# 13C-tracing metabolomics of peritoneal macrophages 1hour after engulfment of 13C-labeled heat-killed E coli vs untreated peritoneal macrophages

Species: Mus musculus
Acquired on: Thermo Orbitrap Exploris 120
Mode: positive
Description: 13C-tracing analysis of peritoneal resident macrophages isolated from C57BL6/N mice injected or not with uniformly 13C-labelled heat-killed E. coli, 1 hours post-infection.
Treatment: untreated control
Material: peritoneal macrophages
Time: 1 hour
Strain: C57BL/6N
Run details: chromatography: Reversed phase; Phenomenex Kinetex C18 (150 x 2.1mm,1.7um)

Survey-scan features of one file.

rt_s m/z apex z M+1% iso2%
146 138.103 2.3e5 - - -
146 129.066 2.1e5 - - -
146 140.118 1.5e5 - - -
146 111.522 1.4e5 - - -
146 771.487 1.4e5 1 54 -
146 103.087 1.3e5 - - -
146 109.076 1.2e5 - - -
146 142.098 1.2e5 - - -
146 101.108 1.2e5 - - -
146 76.039 1.2e5 - - -
146 72.081 1.0e5 - - -
146 119.082 1.0e5 - - -
146 195.174 8.5e4 - - -
146 137.082 8.1e4 - - -
146 142.134 6.8e4 - - -
146 770.061 5.8e4 - - -
146 101.035 5.7e5 - - -
146 153.113 5.6e5 - - -
146 163.098 3.5e5 - - -
146 151.098 3.3e5 - - -
146 445.120 2.7e5 - - -
146 167.129 2.3e5 - - -
146 155.129 2.3e5 - - -
146 165.113 2.0e5 - - -
146 149.082 1.8e5 - - -
146 114.103 1.5e5 - - -
146 152.118 1.4e5 - - -
146 169.145 1.4e5 - - -
146 469.098 1.2e5 - - -
146 150.103 8.9e4 - - -
146 562.916 8.4e4 2 61 -
146 770.607 7.8e4 - - -
146 393.330 7.3e4 - - -
146 154.134 6.6e4 - - -
146 86.097 6.0e4 - - -
146 769.054 5.8e4 - - -
146 722.506 4.2e5 1 44 -
146 769.557 3.3e5 - - -
146 727.461 2.5e5 1 38 -
146 468.102 1.4e5 - - -
